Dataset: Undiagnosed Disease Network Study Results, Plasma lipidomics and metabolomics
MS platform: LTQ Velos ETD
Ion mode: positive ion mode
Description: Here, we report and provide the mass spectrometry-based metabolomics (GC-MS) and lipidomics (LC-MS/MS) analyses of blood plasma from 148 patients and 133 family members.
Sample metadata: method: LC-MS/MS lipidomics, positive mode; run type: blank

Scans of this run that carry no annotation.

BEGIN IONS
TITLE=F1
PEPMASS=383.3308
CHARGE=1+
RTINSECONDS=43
145.131 8
157.104 12
159.118 9
163.162 11
239.290 9
243.184 7
247.211 13
257.138 12
285.173 7
324.363 7
325.278 8
355.367 10
365.315 100
366.334 8
END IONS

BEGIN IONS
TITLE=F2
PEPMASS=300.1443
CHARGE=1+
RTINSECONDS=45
137.146 10
185.139 11
218.204 18
220.023 9
230.202 15
240.288 7
241.160 16
255.157 13
256.220 46
264.232 10
265.313 37
281.126 35
282.310 70
283.234 100
END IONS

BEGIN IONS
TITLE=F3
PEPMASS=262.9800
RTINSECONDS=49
105.075 46
128.964 7
132.156 100
165.102 11
179.228 8
181.102 22
190.832 7
220.262 4
221.774 6
243.143 5
244.070 3
245.288 56
END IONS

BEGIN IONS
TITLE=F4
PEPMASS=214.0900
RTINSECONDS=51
112.022 6
130.119 4
140.111 7
155.064 26
157.086 12
159.890 9
196.242 100
END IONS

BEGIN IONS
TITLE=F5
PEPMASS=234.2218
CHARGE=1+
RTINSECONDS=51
128.954 24
164.143 1
234.222 100
END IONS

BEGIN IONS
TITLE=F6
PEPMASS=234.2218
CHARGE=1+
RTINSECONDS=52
125.025 5
162.139 6
173.966 24
190.212 76
199.212 9
206.198 46
216.019 100
217.097 16
END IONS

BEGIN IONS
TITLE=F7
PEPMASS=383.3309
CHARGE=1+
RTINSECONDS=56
157.118 17
163.153 16
175.196 17
191.130 10
239.290 13
247.234 22
253.245 19
257.214 11
285.191 13
301.029 11
323.055 24
339.120 9
355.237 10
365.248 100
END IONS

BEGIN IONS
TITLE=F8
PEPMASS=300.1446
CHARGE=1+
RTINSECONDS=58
121.103 6
180.844 7
203.142 9
226.279 7
237.217 20
240.027 12
241.011 9
241.949 24
257.975 7
264.090 8
276.999 11
282.160 45
283.092 100
290.201 8
END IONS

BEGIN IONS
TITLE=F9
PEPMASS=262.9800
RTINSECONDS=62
81.117 5
105.097 24
129.013 9
132.127 100
132.998 6
137.163 5
163.196 5
165.113 6
181.093 9
191.096 6
203.222 16
204.157 6
221.143 6
245.209 70
END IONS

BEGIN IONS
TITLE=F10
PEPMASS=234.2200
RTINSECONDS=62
128.954 24
234.222 100
END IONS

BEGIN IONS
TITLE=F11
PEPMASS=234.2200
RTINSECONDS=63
125.085 16
128.933 100
139.064 14
173.932 26
176.141 5
179.188 27
192.101 8
196.242 14
216.152 54
217.235 69
218.089 15
END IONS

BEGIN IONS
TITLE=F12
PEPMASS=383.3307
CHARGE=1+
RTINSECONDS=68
143.062 8
157.170 16
163.124 11
173.173 8
175.222 11
229.204 10
239.266 9
247.295 21
271.269 8
299.229 9
323.091 18
324.021 15
325.268 12
365.340 100
END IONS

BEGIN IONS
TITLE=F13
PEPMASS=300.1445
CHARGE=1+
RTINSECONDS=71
127.110 7
167.048 7
172.182 5
197.195 15
215.002 12
217.140 8
219.242 5
238.176 9
240.162 18
240.773 5
242.250 11
265.250 14
282.273 100
283.083 87
END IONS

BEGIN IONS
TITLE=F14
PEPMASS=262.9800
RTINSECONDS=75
105.070 40
129.011 11
132.050 100
161.112 5
175.209 4
177.229 6
181.004 18
190.979 3
204.858 3
219.157 3
227.274 5
245.279 51
246.047 12
END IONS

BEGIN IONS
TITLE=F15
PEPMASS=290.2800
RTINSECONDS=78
108.051 5
116.987 6
128.998 18
205.073 14
227.072 20
230.163 5
231.188 9
232.203 12
244.181 10
246.104 20
247.257 20
272.221 34
273.244 100
274.212 10
END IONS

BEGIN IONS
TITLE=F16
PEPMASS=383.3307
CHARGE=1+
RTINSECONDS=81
147.145 7
163.154 10
175.186 10
185.198 6
225.161 10
247.213 15
271.252 11
285.196 7
287.250 6
298.938 5
301.348 7
323.060 24
365.289 100
366.231 12
END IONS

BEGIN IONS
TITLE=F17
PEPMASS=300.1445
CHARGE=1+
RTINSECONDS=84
127.085 17
200.160 34
203.094 17
213.267 16
236.027 40
241.034 46
242.045 37
247.311 20
254.158 16
255.136 26
264.209 20
274.093 20
282.159 100
283.170 84
END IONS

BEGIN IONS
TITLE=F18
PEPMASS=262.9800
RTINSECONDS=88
104.992 26
132.070 100
164.964 10
176.191 3
178.924 3
180.886 9
203.037 7
217.158 6
234.145 3
245.155 50
END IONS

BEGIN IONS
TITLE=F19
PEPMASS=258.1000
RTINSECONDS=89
142.159 3
172.924 1
186.058 1
258.099 100
END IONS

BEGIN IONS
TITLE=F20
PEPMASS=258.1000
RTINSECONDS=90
140.098 11
142.134 43
161.149 4
185.985 8
199.040 15
200.048 3
216.932 8
223.176 3
240.267 100
241.251 57
END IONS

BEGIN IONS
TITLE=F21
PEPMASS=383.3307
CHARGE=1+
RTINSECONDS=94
157.195 9
171.221 5
175.137 6
199.170 8
213.138 9
239.187 6
271.274 8
301.059 6
323.134 13
323.974 6
325.249 9
327.333 7
365.308 100
366.325 7
END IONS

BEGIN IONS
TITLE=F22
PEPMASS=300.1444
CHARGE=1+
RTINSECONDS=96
114.123 15
146.144 12
213.042 8
214.939 8
228.190 9
236.243 9
239.214 24
240.172 8
241.131 9
242.211 13
265.333 11
268.234 15
282.258 88
283.262 100
END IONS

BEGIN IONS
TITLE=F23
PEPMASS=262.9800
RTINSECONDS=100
104.957 21
121.033 6
129.077 5
132.132 100
133.100 6
147.164 4
149.120 5
161.148 3
165.052 11
175.186 4
181.012 11
203.235 3
END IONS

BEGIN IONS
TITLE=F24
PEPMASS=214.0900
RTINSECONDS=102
80.911 12
157.031 24
172.958 100
177.788 9
185.946 62
END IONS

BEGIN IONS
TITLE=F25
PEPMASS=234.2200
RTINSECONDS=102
128.954 28
234.222 100
END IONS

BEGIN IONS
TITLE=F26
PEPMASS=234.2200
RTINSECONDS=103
76.048 3
122.021 11
160.182 28
175.024 11
176.017 32
179.197 50
189.129 13
191.098 19
194.862 16
196.181 15
215.146 9
216.253 15
217.067 100
218.263 7
END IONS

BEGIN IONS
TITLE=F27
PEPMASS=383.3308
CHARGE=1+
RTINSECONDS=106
157.101 8
213.212 5
253.243 5
269.186 4
281.335 4
299.066 6
323.102 15
325.167 11
339.277 4
340.826 5
355.243 4
356.934 5
365.397 100
366.327 7
END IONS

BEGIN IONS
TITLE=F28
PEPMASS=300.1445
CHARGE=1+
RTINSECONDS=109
151.001 11
185.227 11
208.103 4
234.086 9
240.020 17
241.001 12
241.924 7
244.205 9
256.167 10
258.147 10
259.087 6
272.219 6
282.168 100
283.093 49
END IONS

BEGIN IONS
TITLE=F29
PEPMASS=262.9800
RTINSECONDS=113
105.009 57
129.043 6
132.172 100
146.177 4
164.837 6
180.195 4
181.090 8
201.025 6
203.165 8
217.134 5
221.096 6
222.057 7
235.236 6
245.124 49
END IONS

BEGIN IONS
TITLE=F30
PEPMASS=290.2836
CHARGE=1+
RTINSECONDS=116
128.960 11
134.054 8
164.877 5
190.182 6
205.053 26
205.979 9
227.136 22
229.990 6
232.077 17
246.164 8
255.117 8
262.286 6
272.187 19
273.161 100
END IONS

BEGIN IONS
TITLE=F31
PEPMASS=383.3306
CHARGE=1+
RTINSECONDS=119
133.145 6
157.190 16
175.196 7
225.279 9
229.253 7
243.141 6
247.221 18
253.304 7
301.106 8
309.312 7
323.000 17
341.084 7
365.295 100
366.383 12
END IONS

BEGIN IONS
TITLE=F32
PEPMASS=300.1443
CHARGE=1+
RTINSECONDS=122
85.960 6
149.008 7
168.090 6
181.165 9
185.142 5
223.211 10
234.173 6
240.227 6
241.020 23
264.217 15
264.882 9
268.258 20
282.130 100
283.218 45
END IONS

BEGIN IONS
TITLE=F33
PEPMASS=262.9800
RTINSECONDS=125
105.028 47
113.143 5
132.066 86
149.143 11
161.186 4
162.899 6
164.978 17
180.977 12
203.074 9
217.117 7
221.205 6
221.927 4
236.188 4
245.131 100
END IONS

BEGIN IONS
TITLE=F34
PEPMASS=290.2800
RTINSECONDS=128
185.219 6
200.025 4
205.104 15
207.176 5
219.076 5
227.060 18
229.087 6
232.188 9
246.213 7
247.212 14
249.246 5
272.198 18
273.168 100
END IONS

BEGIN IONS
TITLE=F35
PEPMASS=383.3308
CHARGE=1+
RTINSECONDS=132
123.003 6
147.168 6
157.121 6
163.088 11
175.176 9
189.144 6
247.265 9
263.140 6
284.802 91
323.082 12
325.297 6
355.308 8
365.184 100
366.339 11
END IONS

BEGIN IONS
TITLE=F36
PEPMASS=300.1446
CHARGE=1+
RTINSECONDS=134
166.093 7
187.072 7
201.150 13
213.135 12
240.087 13
241.032 29
243.245 10
244.216 17
258.862 29
264.326 27
272.246 8
282.316 69
283.093 100
290.773 22
END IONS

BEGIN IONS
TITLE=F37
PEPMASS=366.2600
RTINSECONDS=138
240.080 8
268.245 22
279.083 53
280.836 12
282.266 14
294.121 11
306.290 11
307.117 21
308.161 14
331.336 35
338.074 8
340.084 12
348.269 28
349.397 100
END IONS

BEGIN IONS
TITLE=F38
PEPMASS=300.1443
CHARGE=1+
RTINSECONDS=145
129.964 9
172.152 9
182.039 6
213.129 8
227.125 12
240.112 18
243.111 10
254.291 8
258.172 8
265.090 8
268.178 14
272.252 6
282.234 82
283.161 100
END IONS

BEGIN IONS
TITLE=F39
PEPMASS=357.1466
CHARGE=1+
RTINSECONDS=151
137.065 12
181.055 36
221.036 18
265.323 44
275.015 43
283.236 16
284.906 18
299.227 40
300.114 17
315.111 12
325.284 12
339.330 100
340.175 18
348.679 13
END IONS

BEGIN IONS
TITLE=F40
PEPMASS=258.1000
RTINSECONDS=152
60.080 14
142.137 43
145.078 19
152.064 15
170.145 27
174.183 16
186.143 45
199.167 19
200.178 21
216.137 33
222.108 12
230.091 19
240.209 100
241.195 98
END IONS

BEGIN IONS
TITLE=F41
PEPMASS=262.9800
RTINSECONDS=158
104.987 41
128.955 14
132.118 100
135.132 6
149.126 6
150.880 7
165.138 12
181.117 9
199.215 5
219.233 9
221.094 5
227.238 13
245.242 68
246.051 6
END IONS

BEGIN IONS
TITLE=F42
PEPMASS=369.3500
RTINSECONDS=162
135.069 60
147.128 38
161.080 48
175.105 33
189.143 35
203.108 58
215.138 36
229.208 25
233.208 49
243.173 90
257.203 50
259.289 59
273.202 41
287.090 100
END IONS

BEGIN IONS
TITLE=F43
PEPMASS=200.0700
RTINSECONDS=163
83.095 9
88.074 10
110.114 32
112.984 17
139.849 9
154.144 19
155.181 10
158.182 8
159.171 31
168.062 18
182.173 100
183.103 67
END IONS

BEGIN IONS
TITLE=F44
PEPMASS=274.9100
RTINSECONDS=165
107.095 14
129.005 75
150.941 9
164.005 4
185.191 13
215.051 27
217.189 28
221.190 23
224.242 15
244.155 8
257.137 100
258.091 22
END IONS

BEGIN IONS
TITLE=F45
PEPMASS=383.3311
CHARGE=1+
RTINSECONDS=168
157.108 7
175.178 10
211.101 9
243.281 7
247.228 16
257.138 6
285.319 11
301.062 21
323.203 6
325.129 6
341.334 6
355.307 9
365.289 100
366.285 9
END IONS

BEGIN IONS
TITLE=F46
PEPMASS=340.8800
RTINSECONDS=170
128.954 100
234.918 35
340.882 19
END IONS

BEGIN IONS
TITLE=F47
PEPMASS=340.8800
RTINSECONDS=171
81.072 14
198.116 23
224.234 29
253.292 25
259.120 24
267.218 36
276.151 21
279.289 16
280.314 20
281.245 60
283.152 28
299.276 34
323.252 100
325.085 22
END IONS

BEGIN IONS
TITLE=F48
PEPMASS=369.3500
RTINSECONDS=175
135.059 53
147.052 57
148.977 36
161.183 52
189.141 57
203.221 62
215.156 43
229.198 36
233.257 95
243.236 89
257.235 75
259.276 39
273.228 57
287.106 100
END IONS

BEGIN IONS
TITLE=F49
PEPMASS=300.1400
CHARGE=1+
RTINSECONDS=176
160.006 18
182.192 10
189.128 10
199.107 7
217.943 11
219.221 14
240.272 12
240.995 35
242.242 8
242.923 9
255.168 28
258.307 41
282.137 83
283.305 100
END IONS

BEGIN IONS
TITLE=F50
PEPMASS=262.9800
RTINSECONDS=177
104.985 41
132.071 100
146.132 6
149.097 5
163.152 3
181.073 8
205.227 6
217.229 9
240.020 4
245.252 39
246.060 8
END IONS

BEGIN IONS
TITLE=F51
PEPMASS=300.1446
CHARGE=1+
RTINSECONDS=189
81.103 9
123.108 9
124.166 7
166.019 8
210.217 10
214.824 17
219.048 11
226.201 11
241.136 20
256.307 6
259.023 7
263.937 11
282.325 24
283.311 100
END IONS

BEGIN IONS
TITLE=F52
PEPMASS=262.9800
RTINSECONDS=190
105.021 36
129.006 7
132.109 100
164.998 9
181.111 9
191.162 5
202.073 3
203.095 15
205.012 6
221.080 7
END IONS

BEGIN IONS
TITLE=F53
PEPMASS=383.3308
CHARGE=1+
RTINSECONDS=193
157.071 12
175.032 11
247.268 11
253.192 9
271.227 5
285.247 13
301.083 7
309.271 8
322.990 10
325.129 9
341.054 8
365.298 100
366.247 9
383.333 72
END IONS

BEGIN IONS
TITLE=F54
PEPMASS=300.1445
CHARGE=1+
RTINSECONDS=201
134.147 28
139.151 29
157.107 37
166.083 39
176.853 57
199.104 100
214.959 38
217.921 32
226.961 63
240.990 51
247.780 57
259.045 39
264.182 38
283.230 95
END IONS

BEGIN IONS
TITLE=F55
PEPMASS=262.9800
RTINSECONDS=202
105.029 39
123.131 4
129.097 6
132.088 100
165.065 5
181.049 11
191.145 5
193.071 4
205.001 7
220.992 12
222.008 4
231.088 7
245.181 40
246.062 5
END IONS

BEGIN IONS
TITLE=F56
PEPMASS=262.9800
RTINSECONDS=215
81.000 4
104.960 44
123.114 4
129.024 8
132.115 100
146.194 7
163.208 4
165.095 9
180.947 5
206.993 6
218.979 4
221.180 4
235.191 5
245.177 62
END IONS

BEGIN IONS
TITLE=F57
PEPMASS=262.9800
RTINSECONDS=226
104.993 37
123.103 6
132.119 100
133.085 5
181.123 12
205.146 10
221.983 9
244.183 3
246.101 6
END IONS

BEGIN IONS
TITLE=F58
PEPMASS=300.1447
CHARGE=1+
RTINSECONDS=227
123.163 5
168.186 6
200.247 9
223.188 5
224.193 7
225.166 11
229.084 4
240.043 5
240.959 25
242.227 18
254.146 12
270.073 9
282.229 100
283.274 92
END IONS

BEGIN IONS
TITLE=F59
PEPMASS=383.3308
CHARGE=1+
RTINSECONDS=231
147.088 7
157.108 9
191.119 7
225.207 6
239.144 7
247.229 11
253.169 9
257.321 6
271.173 9
322.943 12
325.081 15
340.743 8
365.249 100
366.268 11
END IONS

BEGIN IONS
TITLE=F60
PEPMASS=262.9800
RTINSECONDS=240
105.041 25
123.144 5
129.021 4
132.059 100
165.061 6
181.111 9
203.094 6
204.961 15
221.165 5
245.162 62
END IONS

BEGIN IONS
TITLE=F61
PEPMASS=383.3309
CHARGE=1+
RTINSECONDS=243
107.144 6
134.998 6
157.156 23
239.264 16
271.323 6
283.246 7
297.272 6
299.163 6
312.133 6
323.112 29
325.110 10
347.054 8
365.384 100
366.333 15
END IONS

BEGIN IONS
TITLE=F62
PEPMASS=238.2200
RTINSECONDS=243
109.065 2
123.081 2
179.154 1
180.139 1
180.895 1
196.170 2
238.217 100
END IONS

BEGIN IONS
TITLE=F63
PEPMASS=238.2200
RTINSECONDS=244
81.025 83
109.123 14
164.922 25
166.137 37
168.088 26
169.007 23
177.134 26
177.949 100
179.215 20
195.160 12
196.974 68
215.051 46
221.180 81
233.117 19
END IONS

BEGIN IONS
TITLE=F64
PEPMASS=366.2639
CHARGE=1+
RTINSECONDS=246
88.124 21
198.182 15
249.889 14
254.214 13
279.097 42
280.927 15
282.158 29
308.049 18
308.831 16
319.119 13
330.218 16
331.337 54
348.203 56
349.244 100
END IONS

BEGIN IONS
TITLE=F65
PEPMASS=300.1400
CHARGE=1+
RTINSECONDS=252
67.046 10
142.071 13
200.165 9
221.087 15
225.806 9
236.244 12
240.144 10
241.012 24
242.047 10
256.132 27
256.927 9
258.090 10
282.190 60
283.183 100
END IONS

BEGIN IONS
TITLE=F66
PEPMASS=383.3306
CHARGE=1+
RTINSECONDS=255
81.060 6
157.076 9
163.076 8
213.165 7
247.269 19
252.974 9
298.855 9
322.901 15
324.812 14
341.044 7
347.095 6
355.295 8
365.280 100
366.301 8
END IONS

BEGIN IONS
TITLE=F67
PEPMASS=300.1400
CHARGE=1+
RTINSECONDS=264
144.175 16
144.968 18
152.172 14
212.872 12
215.034 89
240.194 58
240.935 11
241.994 28
243.279 25
259.221 22
269.867 22
282.239 69
283.236 100
284.017 15
END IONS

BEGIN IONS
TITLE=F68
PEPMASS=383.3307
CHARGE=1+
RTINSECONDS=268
157.017 14
159.182 6
213.234 7
225.217 15
229.176 6
247.221 12
255.197 6
257.246 19
271.243 12
298.921 7
322.947 17
324.990 13
365.193 100
366.195 20
END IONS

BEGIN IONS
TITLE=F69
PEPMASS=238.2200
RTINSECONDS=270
81.014 54
128.164 12
139.047 13
154.079 12
178.035 45
180.145 29
195.099 12
196.947 100
197.893 12
210.187 13
218.093 12
220.068 38
221.196 41
233.137 13
END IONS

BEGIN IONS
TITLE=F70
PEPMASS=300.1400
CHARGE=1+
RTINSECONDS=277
108.008 5
168.108 6
188.094 7
193.100 7
214.854 9
240.019 12
241.015 34
242.091 44
253.173 6
255.151 15
256.158 9
265.111 7
282.165 100
283.220 75
END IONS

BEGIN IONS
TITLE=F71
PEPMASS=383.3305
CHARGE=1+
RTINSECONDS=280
157.027 16
159.154 8
161.212 6
171.139 6
175.057 10
247.184 10
253.208 8
299.042 14
300.987 8
323.019 18
324.869 13
339.210 7
365.269 100
366.237 10
END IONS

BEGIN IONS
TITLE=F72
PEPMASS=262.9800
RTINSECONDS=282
104.993 14
132.079 100
150.913 4
165.140 9
181.003 4
203.164 4
203.960 3
205.137 7
221.924 9
245.238 45
END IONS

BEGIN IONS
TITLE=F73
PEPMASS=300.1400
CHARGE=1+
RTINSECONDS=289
108.033 16
145.119 8
189.188 5
197.113 13
226.278 9
240.045 38
242.035 11
243.107 5
262.849 9
264.304 8
265.144 7
268.230 14
282.246 100
283.210 54
END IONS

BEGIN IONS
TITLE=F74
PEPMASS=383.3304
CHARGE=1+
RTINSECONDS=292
157.061 14
159.055 7
163.178 8
175.169 10
213.157 12
239.268 8
247.111 11
298.999 6
301.079 7
323.002 18
324.995 7
355.367 6
365.238 100
366.336 11
END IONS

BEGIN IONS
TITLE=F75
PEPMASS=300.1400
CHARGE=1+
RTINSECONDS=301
199.166 17
202.162 9
215.181 12
241.073 14
242.108 14
258.254 10
259.123 21
265.223 12
268.275 12
269.306 6
281.326 21
282.283 60
283.280 100
284.179 8
END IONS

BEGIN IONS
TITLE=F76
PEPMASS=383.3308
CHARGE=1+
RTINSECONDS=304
107.023 5
157.137 12
163.127 8
175.157 8
213.226 6
229.242 6
239.283 6
323.035 15
324.291 7
325.046 9
327.153 6
355.366 7
365.264 100
366.317 14
END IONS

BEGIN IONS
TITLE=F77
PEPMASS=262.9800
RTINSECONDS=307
105.119 19
132.116 100
151.117 5
181.052 9
203.122 7
217.244 4
220.097 4
221.024 3
232.960 4
235.221 4
243.837 3
245.179 39
245.942 6
END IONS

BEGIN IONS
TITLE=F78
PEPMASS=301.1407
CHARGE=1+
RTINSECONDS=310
124.007 16
155.018 16
208.958 14
219.030 37
227.019 22
240.256 100
240.975 83
243.127 19
256.954 48
265.221 19
271.079 18
273.197 15
282.967 44
284.213 26
END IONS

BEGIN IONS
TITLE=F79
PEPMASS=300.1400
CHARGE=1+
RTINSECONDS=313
204.115 9
226.288 10
232.187 7
240.147 22
241.260 15
242.256 17
243.809 8
256.290 9
264.212 15
265.213 8
268.304 14
282.155 100
283.228 74
291.242 13
END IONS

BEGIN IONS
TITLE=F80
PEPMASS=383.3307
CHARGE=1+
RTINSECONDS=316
163.166 14
213.188 9
225.280 7
247.308 11
253.280 12
271.331 10
285.214 9
299.027 14
323.134 11
325.217 11
355.321 8
357.056 9
365.339 100
366.399 16
END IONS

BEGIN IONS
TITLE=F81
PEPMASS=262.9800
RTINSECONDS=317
105.052 18
132.084 100
161.197 4
178.979 3
181.040 7
202.921 4
227.173 4
245.278 40
END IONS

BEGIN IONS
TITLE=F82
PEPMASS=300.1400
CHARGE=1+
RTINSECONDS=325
188.170 5
197.105 5
214.167 6
214.873 7
239.895 14
240.945 22
242.081 9
242.944 6
255.274 6
256.293 16
258.998 6
282.235 44
283.151 100
283.921 7
END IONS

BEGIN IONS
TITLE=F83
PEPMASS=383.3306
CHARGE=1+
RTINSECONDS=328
109.111 9
163.120 21
173.144 9
185.199 10
239.223 10
253.232 12
268.109 8
271.283 16
299.029 14
300.979 10
323.094 29
325.271 17
365.382 100
366.289 23
END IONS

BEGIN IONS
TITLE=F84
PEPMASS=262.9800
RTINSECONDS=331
105.002 16
132.091 100
137.123 3
146.167 5
181.117 5
205.039 6
217.169 4
245.215 23
END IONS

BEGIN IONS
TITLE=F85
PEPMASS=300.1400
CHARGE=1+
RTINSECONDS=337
191.194 6
197.105 9
213.179 9
218.199 15
225.963 8
240.295 17
241.101 21
257.988 8
258.919 16
265.089 19
268.265 32
272.277 14
282.210 77
283.124 100
END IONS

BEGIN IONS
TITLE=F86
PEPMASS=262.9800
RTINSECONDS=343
105.040 13
132.086 100
179.075 3
181.028 8
217.107 4
245.282 24
END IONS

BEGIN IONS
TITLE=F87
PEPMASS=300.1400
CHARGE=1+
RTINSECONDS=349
142.170 8
167.167 4
168.079 13
216.237 7
241.188 16
242.123 17
243.148 6
254.271 14
256.104 15
258.121 17
264.315 16
265.037 6
274.915 4
283.332 100
END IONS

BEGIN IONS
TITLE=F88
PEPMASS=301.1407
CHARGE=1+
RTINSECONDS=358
180.192 12
202.051 13
218.965 40
229.180 9
240.199 50
240.952 35
242.008 35
243.025 16
245.183 10
257.084 13
258.984 10
283.090 100
284.063 20
301.139 51
END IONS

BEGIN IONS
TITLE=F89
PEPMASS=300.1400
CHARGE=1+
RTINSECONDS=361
128.149 11
185.181 13
187.214 16
189.191 17
199.176 13
211.197 17
214.895 26
221.194 14
240.236 30
242.995 12
254.253 15
258.163 22
282.223 100
283.189 82
END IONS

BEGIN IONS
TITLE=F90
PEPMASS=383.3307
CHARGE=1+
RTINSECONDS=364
157.151 19
163.136 11
213.255 9
271.244 15
285.358 7
287.208 7
296.342 11
299.027 7
323.192 20
325.042 7
339.143 13
365.340 100
366.320 14
383.326 75
END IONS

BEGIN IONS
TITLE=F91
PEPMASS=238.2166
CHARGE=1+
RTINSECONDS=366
81.036 44
105.083 12
114.125 6
123.135 9
130.071 9
166.076 11
177.927 32
180.104 100
181.039 10
196.919 35
198.941 9
220.164 42
221.173 25
222.089 6
END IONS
